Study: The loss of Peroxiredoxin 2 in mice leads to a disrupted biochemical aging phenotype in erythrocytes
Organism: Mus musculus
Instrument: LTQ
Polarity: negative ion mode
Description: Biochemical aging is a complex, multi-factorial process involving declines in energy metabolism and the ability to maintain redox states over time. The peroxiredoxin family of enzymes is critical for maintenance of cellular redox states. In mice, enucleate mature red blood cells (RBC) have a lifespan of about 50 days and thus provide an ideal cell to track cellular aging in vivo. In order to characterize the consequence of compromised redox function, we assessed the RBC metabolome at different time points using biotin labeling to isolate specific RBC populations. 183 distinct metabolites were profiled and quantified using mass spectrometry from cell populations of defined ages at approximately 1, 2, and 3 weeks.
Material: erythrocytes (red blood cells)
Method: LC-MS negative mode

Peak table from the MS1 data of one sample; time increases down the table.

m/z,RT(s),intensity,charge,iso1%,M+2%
848.9,351,4.2e3,-,-,-
394.2,351,3.4e3,-,-,-
748.5,351,3.1e3,-,-,-
538.5,351,1.1e4,-,-,-
691.5,351,8.0e3,-,-,-
807.4,351,7.1e3,-,-,-
387.1,351,3.4e3,-,-,-
140.3,351,3.3e3,-,-,-
852.5,351,3.2e3,-,-,-
302.3,351,3.0e3,-,-,-
519.5,351,1.1e4,-,-,-
845.5,351,1.0e4,-,-,-
882.1,351,8.9e3,-,-,-
869.2,351,8.2e3,-,-,-
889.1,351,6.7e3,-,-,-
692.1,351,6.7e3,-,-,-
861.4,351,6.6e3,-,-,-
707.9,351,6.1e3,-,-,-
766.6,351,5.0e3,-,-,-
704.9,351,4.3e3,-,-,-
607.9,351,4.1e3,-,-,-
656.2,351,3.8e3,-,-,-
449.5,351,3.7e3,-,-,-
244.2,351,3.0e3,-,-,-
307.3,351,2.4e3,-,-,-
273.0,351,2.3e3,-,-,-
903.5,352,6.1e3,-,-,-
412.6,352,5.6e3,-,-,-
854.4,352,5.1e3,-,-,-
391.3,352,4.7e3,-,-,-
154.2,352,4.6e3,-,-,-
563.5,352,4.1e3,-,-,-
466.6,352,3.8e3,-,-,-
413.5,352,3.7e3,-,-,-
545.4,352,3.7e3,-,-,-
863.7,352,3.4e3,-,-,-
275.0,352,3.3e3,-,-,-
508.9,352,3.2e3,-,-,-
399.2,352,7.2e3,-,-,-
400.5,352,6.6e3,-,-,-
200.2,352,6.1e3,-,-,-
372.5,352,5.0e3,-,-,-
696.4,352,4.4e3,-,-,-
425.4,352,4.1e3,-,-,-
226.2,352,3.3e3,-,-,-
623.7,352,3.1e3,-,-,-
684.7,352,2.5e3,-,-,-
710.4,353,6.6e3,-,-,-
348.5,353,5.6e3,-,-,-
598.2,353,5.1e3,-,-,-
354.7,353,5.1e3,-,-,-
697.4,353,3.7e3,-,-,-
655.1,353,3.5e3,-,-,-
682.5,353,3.4e3,-,-,-
421.7,353,3.3e3,-,-,-
864.6,353,3.2e3,-,-,-
368.5,353,3.1e3,-,-,-
644.6,353,1.3e4,-,-,-
594.6,353,7.8e3,-,-,-
411.6,353,6.5e3,-,-,-
618.6,353,5.9e3,-,-,-
809.6,353,5.7e3,-,-,-
160.2,353,5.7e3,-,-,-
881.7,353,5.5e3,-,-,-
505.1,353,5.3e3,-,-,-
196.2,353,4.4e3,-,-,-
216.2,353,3.9e3,-,-,-
388.2,353,3.2e3,-,-,-
550.7,353,2.5e3,-,-,-
673.3,353,2.4e3,-,-,-
899.8,353,2.3e3,-,-,-
762.8,354,1.4e4,-,-,-
860.1,354,1.3e4,1,67,-
167.1,354,9.9e3,-,-,-
231.1,354,6.8e3,-,-,-
880.3,354,4.7e3,-,-,-
292.5,354,4.4e3,-,-,-
202.3,354,2.7e3,-,-,-
481.4,354,1.0e4,-,-,-
524.5,354,9.6e3,-,-,-
639.1,354,8.7e3,-,-,-
903.8,354,7.2e3,-,-,-
680.7,354,5.6e3,-,-,-
905.7,354,5.4e3,-,-,-
328.7,354,3.8e3,-,-,-
736.6,354,3.7e3,-,-,-
497.3,354,3.3e3,-,-,-
478.6,354,3.1e3,-,-,-
850.4,354,3.1e3,-,-,-
483.4,354,2.4e3,-,-,-
595.6,354,7.8e3,-,-,-
431.4,354,6.9e3,-,-,-
401.4,354,6.6e3,-,-,-
452.4,354,5.9e3,-,-,-
540.5,354,4.7e3,-,-,-
625.5,354,3.6e3,-,-,-
530.4,354,3.6e3,-,-,-
765.0,354,3.5e3,-,-,-
217.1,354,3.2e3,-,-,-
580.3,354,3.1e3,-,-,-
528.2,354,3.0e3,-,-,-
742.5,355,1.1e4,1,54,-
863.2,355,8.5e3,-,-,-
689.3,355,7.1e3,-,-,-
661.9,355,6.2e3,-,-,-
708.5,355,5.8e3,-,-,-
358.2,355,5.5e3,-,-,-
393.6,355,5.3e3,-,-,-
209.1,355,4.7e3,-,-,-
342.6,355,4.6e3,-,-,-
258.3,355,4.5e3,-,-,-
493.4,355,3.9e3,-,-,-
633.9,355,3.8e3,-,-,-
890.4,355,3.6e3,1,83,-
651.8,355,3.4e3,-,-,-
390.5,355,3.3e3,-,-,-
377.3,355,2.8e3,-,-,-
429.2,355,2.7e3,-,-,-
785.5,355,2.3e3,-,-,-
370.4,355,2.3e3,-,-,-
846.1,355,1.2e4,-,-,-
802.4,355,1.0e4,-,-,-
250.3,355,9.6e3,-,-,-
392.2,355,7.3e3,-,-,-
439.4,355,5.6e3,-,-,-
653.6,355,4.7e3,-,-,-
751.6,355,3.8e3,-,-,-
674.5,355,3.2e3,-,-,-
274.4,355,2.7e3,-,-,-
454.6,355,2.5e3,-,-,-
599.2,355,2.5e3,-,-,-
579.4,355,2.2e3,-,-,-
805.2,356,1.2e4,-,-,-
460.3,356,1.1e4,-,-,-
723.4,356,7.8e3,-,-,-
282.4,356,7.3e3,-,-,-
903.4,356,7.0e3,-,-,-
775.6,356,6.2e3,-,-,-
396.2,356,4.6e3,-,-,-
391.2,356,3.7e3,-,-,-
837.6,356,3.3e3,-,-,-
658.8,356,3.3e3,-,-,-
784.5,356,2.7e3,-,-,-
380.2,356,2.6e3,-,-,-
847.1,356,1.2e4,-,-,-
861.5,356,1.1e4,-,-,-
144.4,356,8.4e3,-,-,-
373.5,356,6.9e3,-,-,-
867.7,356,6.1e3,-,-,-
735.5,356,5.4e3,-,-,-
711.3,356,4.9e3,-,-,-
737.4,356,4.5e3,-,-,-
222.2,356,3.8e3,-,-,-
386.7,356,3.8e3,-,-,-
433.3,356,3.5e3,-,-,-
371.5,356,2.9e3,-,-,-
264.2,356,2.3e3,-,-,-
859.1,356,1.2e4,-,-,-
650.7,356,9.7e3,-,-,-
722.3,356,7.6e3,-,-,-
251.3,356,5.6e3,-,-,-
203.1,356,5.2e3,-,-,-
363.2,356,4.7e3,-,-,-
677.8,356,4.4e3,-,-,-
210.2,356,4.3e3,-,-,-
522.5,356,2.1e3,-,-,-
721.3,357,8.5e3,-,-,-
397.4,357,8.0e3,-,-,-
826.4,357,6.0e3,-,-,-
619.9,357,5.4e3,-,-,-
828.4,357,5.1e3,-,-,-
681.3,357,4.9e3,-,-,-
606.2,357,4.8e3,-,-,-
691.4,357,4.4e3,-,-,-
424.2,357,3.3e3,-,-,-
273.2,357,2.7e3,-,-,-
701.4,357,2.4e3,-,-,-
830.8,357,1.3e4,-,-,-
860.6,357,8.7e3,-,-,-
641.7,357,8.6e3,-,-,-
152.2,357,7.5e3,-,-,-
723.8,357,7.1e3,-,-,-
168.2,357,5.6e3,-,-,-
341.4,357,5.5e3,-,-,-
613.3,357,5.1e3,-,-,-
267.3,357,4.9e3,-,-,-
698.5,357,3.8e3,-,-,-
326.3,357,2.8e3,-,-,-
387.3,357,2.3e3,-,-,-
810.4,358,5.4e3,-,-,-
383.7,358,3.6e3,-,-,-
738.6,358,3.1e3,-,-,-
361.4,358,3.0e3,-,-,-
352.4,358,3.0e3,-,-,-
657.1,358,2.6e3,-,-,-
440.6,358,2.4e3,-,-,-
690.9,358,8.1e3,-,-,-
438.4,358,6.0e3,-,-,-
695.1,358,5.9e3,-,-,-
357.2,358,5.1e3,-,-,-
640.4,358,5.1e3,-,-,-
661.9,358,4.8e3,-,-,-
366.4,358,4.3e3,-,-,-
918.8,358,3.8e3,-,-,-
156.2,358,3.0e3,-,-,-
812.3,358,2.8e3,-,-,-
382.6,358,2.6e3,-,-,-
506.0,359,8.6e3,-,-,-
270.5,359,6.6e3,-,-,-
478.5,359,5.8e3,-,-,-
902.8,359,4.2e3,-,-,-
849.4,359,4.1e3,-,-,-
733.6,359,3.9e3,-,-,-
388.2,359,3.0e3,-,-,-
824.3,359,2.4e3,-,-,-
582.1,359,1.0e4,1,47,-
242.3,359,6.2e3,-,-,-
399.6,359,5.6e3,-,-,-
840.2,359,3.7e3,-,-,-
365.4,359,3.7e3,-,-,-
599.1,359,3.6e3,-,-,-
208.2,359,3.3e3,-,-,-
503.7,359,2.6e3,-,-,-
554.6,359,9.1e3,-,-,-
652.9,359,6.9e3,-,-,-
354.6,359,5.9e3,-,-,-
592.5,359,5.4e3,-,-,-
693.0,359,5.1e3,-,-,-
323.3,359,4.8e3,-,-,-
614.3,359,3.6e3,-,-,-
563.6,359,3.6e3,-,-,-
578.5,359,3.5e3,-,-,-
838.3,359,3.3e3,-,-,-
616.4,359,2.9e3,-,-,-
666.7,360,1.0e4,-,-,-
695.6,360,8.9e3,-,-,-
539.7,360,8.1e3,-,-,-
690.4,360,6.3e3,-,-,-
400.7,360,6.1e3,-,-,-
613.7,360,5.9e3,-,-,-
841.5,360,4.1e3,-,-,-
441.2,360,4.0e3,-,-,-
816.4,360,3.2e3,-,-,-
534.5,360,2.9e3,-,-,-
879.7,360,2.9e3,-,-,-
110.2,360,2.5e3,-,-,-
247.1,360,2.4e3,-,-,-
486.1,360,9.9e3,-,-,-
368.5,360,8.8e3,-,-,-
691.7,360,5.6e3,-,-,-
827.4,360,4.6e3,-,-,-
651.8,360,4.2e3,-,-,-
239.2,360,4.2e3,-,-,-
441.5,360,3.6e3,-,-,-
395.5,361,8.3e3,-,-,-
709.0,361,7.7e3,-,-,-
398.7,361,7.4e3,-,-,-
495.3,361,7.4e3,-,-,-
369.4,361,5.0e3,-,-,-
223.2,361,3.3e3,-,-,-
294.2,361,2.9e3,-,-,-
221.2,361,2.7e3,-,-,-
638.7,361,1.2e4,-,-,-
883.6,361,7.8e3,-,-,-
413.4,361,6.5e3,-,-,-
357.0,361,5.7e3,-,-,-
512.5,361,5.0e3,-,-,-
687.6,361,4.4e3,-,-,-
372.1,361,3.7e3,-,-,-
302.5,361,3.4e3,-,-,-
880.3,361,3.1e3,-,-,-
553.7,361,2.9e3,-,-,-
751.0,361,2.8e3,-,-,-
370.7,361,2.7e3,-,-,-
524.6,361,2.1e3,-,-,-
393.0,362,6.9e3,-,-,-
747.0,362,6.3e3,-,-,-
355.3,362,4.9e3,-,-,-
901.6,362,3.2e3,-,-,-
726.2,362,2.4e3,-,-,-
700.6,362,2.1e3,-,-,-
796.4,362,1.3e4,1,47,15
477.4,362,7.8e3,-,-,-
722.9,362,7.4e3,-,-,-
817.7,362,7.2e3,-,-,-
737.6,362,5.3e3,-,-,-
780.2,362,5.2e3,-,-,-
398.2,362,4.8e3,-,-,-
193.2,362,4.0e3,-,-,-
471.6,362,3.7e3,-,-,-
750.4,362,3.4e3,-,-,-
437.4,362,2.3e3,-,-,-
890.1,362,5.1e3,-,-,-
708.4,362,5.1e3,-,-,-
520.5,362,4.9e3,-,-,-
605.4,362,4.1e3,-,-,-
286.4,362,3.9e3,-,-,-
170.2,362,3.8e3,-,-,-
385.2,362,3.7e3,-,-,-
837.9,362,2.9e3,-,-,-
457.2,362,2.2e3,-,-,-
450.8,362,2.1e3,-,-,-
407.5,363,7.2e3,-,-,-
609.2,363,6.7e3,-,-,-
568.8,363,4.5e3,-,-,-
365.3,363,3.0e3,-,-,-
686.8,363,2.5e3,-,-,-
769.5,363,2.5e3,-,-,-
287.3,363,2.3e3,-,-,-
278.3,363,1.1e4,-,-,-
363.4,363,9.2e3,-,-,-
689.3,363,8.2e3,-,-,-
681.6,363,4.9e3,-,-,-
156.4,363,3.7e3,-,-,-
371.3,363,3.2e3,-,-,-
711.6,363,2.7e3,-,-,-
196.2,363,2.4e3,-,-,-
263.3,363,2.3e3,-,-,-
273.2,363,2.0e3,-,-,-
324.4,363,1.9e3,-,-,-
452.2,364,7.5e3,1,48,-
201.2,364,6.6e3,-,-,-
262.4,364,6.3e3,-,-,-
641.3,364,6.2e3,-,-,-
692.3,364,5.4e3,-,-,-
676.4,364,5.1e3,-,-,-
612.0,364,5.0e3,-,-,-
907.5,364,4.8e3,-,-,-
733.7,364,4.0e3,-,-,-
176.2,364,3.6e3,-,-,-
868.8,364,3.3e3,-,-,-
945.2,364,2.6e3,-,-,-
377.2,364,2.1e3,-,-,-
859.3,364,1.1e4,-,-,-
610.0,364,7.5e3,-,-,-
389.1,364,4.8e3,-,-,-
829.5,364,4.0e3,-,-,-
578.7,364,3.8e3,-,-,-
674.8,364,3.8e3,-,-,-
449.5,364,3.6e3,-,-,-
787.7,364,3.4e3,-,-,-
408.7,364,3.2e3,-,-,-
289.2,364,2.7e3,-,-,-
574.6,364,1.8e3,-,-,-
779.1,365,1.4e4,-,-,-
342.3,365,1.2e4,-,-,-
859.0,365,9.7e3,-,-,-
720.6,365,7.3e3,-,-,-
415.3,365,6.3e3,1,38,-
695.3,365,5.5e3,-,-,-
584.5,365,5.3e3,-,-,-
265.2,365,5.1e3,-,-,-
224.2,365,2.7e3,-,-,-
321.5,365,2.6e3,-,-,-
396.5,365,8.3e3,-,-,-
721.5,365,8.2e3,-,-,-
144.3,365,6.8e3,-,-,-
505.5,365,6.3e3,-,-,-
616.6,365,5.4e3,-,-,-
613.4,365,5.3e3,-,-,-
562.6,365,5.3e3,-,-,-
357.4,365,5.1e3,-,-,-
703.7,365,4.9e3,-,-,-
606.4,365,4.8e3,-,-,-
276.3,365,4.8e3,-,-,-
904.8,365,4.6e3,-,-,-
706.2,365,4.6e3,-,-,-
483.3,365,3.4e3,-,-,-
731.5,366,7.8e3,-,-,-
352.5,366,7.8e3,-,-,-
610.9,366,7.7e3,-,-,-
837.5,366,6.9e3,-,-,-
181.1,366,6.3e3,-,-,-
849.3,366,5.7e3,-,-,-
393.5,366,5.6e3,-,-,-
563.7,366,5.4e3,-,-,-
301.2,366,4.8e3,-,-,-
724.5,366,4.6e3,-,-,-
555.7,366,4.2e3,1,59,-
577.7,366,4.0e3,-,-,-
353.2,366,1.1e4,-,-,-
228.5,366,9.3e3,-,-,-
264.3,366,6.9e3,-,-,-
688.8,366,5.0e3,-,-,-
747.5,366,4.8e3,-,-,-
111.1,366,4.8e3,-,-,-
613.0,366,4.7e3,-,-,-
704.7,366,4.5e3,-,-,-
305.3,366,2.0e3,-,-,-
608.8,366,8.4e3,-,-,-
690.3,366,6.3e3,-,-,-
464.8,366,6.2e3,-,-,-
419.4,366,5.2e3,-,-,-
212.2,366,5.1e3,-,-,-
463.8,366,4.6e3,-,-,-
735.7,366,3.3e3,-,-,-
816.4,366,2.6e3,-,-,-
788.9,367,7.4e3,-,-,-
564.6,367,7.4e3,-,-,-
397.5,367,6.4e3,-,-,-
